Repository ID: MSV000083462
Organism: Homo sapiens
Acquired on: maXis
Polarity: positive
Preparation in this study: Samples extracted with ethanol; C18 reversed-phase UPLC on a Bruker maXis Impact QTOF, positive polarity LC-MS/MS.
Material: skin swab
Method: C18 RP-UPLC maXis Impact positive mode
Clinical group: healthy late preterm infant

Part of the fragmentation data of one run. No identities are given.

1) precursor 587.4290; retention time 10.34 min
x:585.073 abundance:14 | x:558.017 abundance:65 | x:249.059 abundance:17 | x:233.110 abundance:25 | x:232.116 abundance:23 | x:203.095 abundance:24 | x:175.134 abundance:51 | x:175.070 abundance:36 | x:157.122 abundance:23 | x:117.091 abundance:100 | x:115.076 abundance:67 | x:99.080 abundance:51 | x:87.044 abundance:31

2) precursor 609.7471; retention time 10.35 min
x:609.747 abundance:100 | x:608.072 abundance:2 | x:563.371 abundance:2 | x:505.342 abundance:3 | x:467.822 abundance:2 | x:447.291 abundance:3 | x:438.279 abundance:1 | x:409.764 abundance:2 | x:409.260 abundance:2 | x:408.261 abundance:2 | x:389.255 abundance:2 | x:380.750 abundance:2 | x:261.141 abundance:2 | x:249.062 abundance:2 | x:232.115 abundance:3 | x:203.096 abundance:2 | x:174.071 abundance:2 | x:117.089 abundance:2 | x:115.076 abundance:3

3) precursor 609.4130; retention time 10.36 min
x:609.412 abundance:100 | x:563.380 abundance:2 | x:539.272 abundance:1 | x:505.340 abundance:2 | x:481.235 abundance:1 | x:467.320 abundance:1 | x:447.293 abundance:3 | x:438.290 abundance:1 | x:423.192 abundance:1 | x:409.273 abundance:1 | x:389.257 abundance:1 | x:380.250 abundance:2 | x:331.205 abundance:1 | x:307.103 abundance:1 | x:249.060 abundance:2 | x:232.117 abundance:1 | x:204.091 abundance:1 | x:203.094 abundance:1 | x:183.076 abundance:1 | x:175.073 abundance:1 | x:174.073 abundance:2 | x:117.091 abundance:1

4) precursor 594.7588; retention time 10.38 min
x:563.378 abundance:48 | x:505.337 abundance:64 | x:447.296 abundance:71 | x:445.281 abundance:17 | x:390.256 abundance:18 | x:389.255 abundance:53 | x:387.241 abundance:24 | x:371.247 abundance:19 | x:313.198 abundance:17 | x:233.175 abundance:34 | x:195.152 abundance:19 | x:186.126 abundance:20 | x:175.133 abundance:68 | x:166.128 abundance:40 | x:157.123 abundance:67 | x:137.107 abundance:42 | x:117.093 abundance:100 | x:115.076 abundance:45 | x:108.087 abundance:68 | x:99.081 abundance:39 | x:87.046 abundance:45 | x:81.033 abundance:17

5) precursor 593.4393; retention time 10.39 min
x:590.735 abundance:17 | x:590.400 abundance:33 | x:563.375 abundance:41 | x:506.337 abundance:17 | x:505.338 abundance:64 | x:503.322 abundance:18 | x:447.294 abundance:66 | x:389.251 abundance:52 | x:331.211 abundance:17 | x:313.199 abundance:23 | x:233.175 abundance:25 | x:186.124 abundance:20 | x:175.134 abundance:59 | x:166.128 abundance:27 | x:157.123 abundance:48 | x:137.108 abundance:43 | x:117.092 abundance:62 | x:115.076 abundance:33 | x:108.086 abundance:100 | x:99.082 abundance:35 | x:87.045 abundance:38 | x:81.033 abundance:15

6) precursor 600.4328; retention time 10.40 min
x:563.373 abundance:33 | x:525.350 abundance:45 | x:505.337 abundance:63 | x:503.316 abundance:28 | x:496.332 abundance:45 | x:467.812 abundance:35 | x:467.308 abundance:60 | x:447.293 abundance:100 | x:438.791 abundance:48 | x:438.287 abundance:63 | x:409.771 abundance:33 | x:409.266 abundance:91 | x:389.253 abundance:82 | x:380.749 abundance:30 | x:380.248 abundance:94 | x:371.241 abundance:31 | x:351.226 abundance:35 | x:331.210 abundance:36 | x:313.200 abundance:33 | x:175.134 abundance:34 | x:117.091 abundance:63 | x:115.077 abundance:29

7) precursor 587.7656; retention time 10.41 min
x:558.014 abundance:17 | x:337.110 abundance:4 | x:309.230 abundance:4 | x:291.217 abundance:5 | x:251.182 abundance:4 | x:233.177 abundance:24 | x:215.165 abundance:6 | x:176.140 abundance:5 | x:175.134 abundance:50 | x:157.122 abundance:36 | x:118.094 abundance:5 | x:117.092 abundance:100 | x:117.070 abundance:5 | x:116.081 abundance:7 | x:115.075 abundance:31 | x:108.086 abundance:15 | x:100.085 abundance:6 | x:99.081 abundance:30 | x:97.065 abundance:12 | x:87.045 abundance:31 | x:79.066 abundance:14 | x:59.054 abundance:9

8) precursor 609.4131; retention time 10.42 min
x:609.413 abundance:100 | x:563.380 abundance:2 | x:539.267 abundance:1 | x:505.335 abundance:2 | x:467.812 abundance:1 | x:447.295 abundance:2 | x:438.291 abundance:1 | x:409.272 abundance:1 | x:389.253 abundance:2 | x:380.247 abundance:1 | x:371.244 abundance:1 | x:307.106 abundance:1 | x:262.138 abundance:1 | x:261.137 abundance:1 | x:249.062 abundance:1 | x:232.115 abundance:1 | x:204.093 abundance:1 | x:203.090 abundance:1 | x:175.133 abundance:1 | x:174.072 abundance:1 | x:155.079 abundance:1 | x:117.091 abundance:2

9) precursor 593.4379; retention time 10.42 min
x:563.382 abundance:35 | x:506.340 abundance:16 | x:505.338 abundance:50 | x:447.296 abundance:71 | x:445.283 abundance:20 | x:429.281 abundance:15 | x:389.253 abundance:57 | x:387.234 abundance:12 | x:371.243 abundance:13 | x:331.212 abundance:27 | x:233.176 abundance:31 | x:195.148 abundance:14 | x:186.122 abundance:21 | x:175.133 abundance:58 | x:166.129 abundance:37 | x:157.122 abundance:51 | x:137.108 abundance:57 | x:117.092 abundance:70 | x:115.075 abundance:53 | x:108.086 abundance:100 | x:99.081 abundance:36 | x:87.045 abundance:47

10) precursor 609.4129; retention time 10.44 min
x:609.412 abundance:100 | x:564.377 abundance:1 | x:563.373 abundance:2 | x:539.266 abundance:1 | x:525.350 abundance:1 | x:505.333 abundance:3 | x:481.229 abundance:1 | x:447.294 abundance:2 | x:438.289 abundance:1 | x:389.252 abundance:2 | x:380.243 abundance:1 | x:331.214 abundance:1 | x:261.136 abundance:1 | x:249.063 abundance:2 | x:233.114 abundance:1 | x:232.116 abundance:3 | x:204.092 abundance:2 | x:203.095 abundance:2 | x:183.076 abundance:1 | x:175.068 abundance:1 | x:174.072 abundance:3 | x:117.091 abundance:1

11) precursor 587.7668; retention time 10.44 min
x:586.048 abundance:11 | x:558.019 abundance:16 | x:367.264 abundance:7 | x:291.221 abundance:9 | x:251.187 abundance:4 | x:233.175 abundance:24 | x:176.131 abundance:5 | x:175.133 abundance:59 | x:166.128 abundance:6 | x:158.126 abundance:5 | x:157.124 abundance:26 | x:118.095 abundance:10 | x:117.091 abundance:100 | x:115.075 abundance:38 | x:108.087 abundance:14 | x:101.097 abundance:9 | x:101.060 abundance:4 | x:99.082 abundance:39 | x:97.065 abundance:10 | x:87.046 abundance:40 | x:79.065 abundance:7 | x:59.054 abundance:7

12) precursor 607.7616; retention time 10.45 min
x:563.375 abundance:43 | x:525.348 abundance:46 | x:505.332 abundance:54 | x:496.832 abundance:26 | x:467.314 abundance:33 | x:448.299 abundance:39 | x:447.295 abundance:92 | x:438.293 abundance:25 | x:389.252 abundance:56 | x:380.246 abundance:33 | x:365.147 abundance:27 | x:313.202 abundance:30 | x:261.135 abundance:41 | x:249.063 abundance:40 | x:232.115 abundance:74 | x:204.093 abundance:27 | x:203.093 abundance:95 | x:175.134 abundance:31 | x:175.072 abundance:45 | x:174.073 abundance:100 | x:155.079 abundance:62 | x:117.090 abundance:39
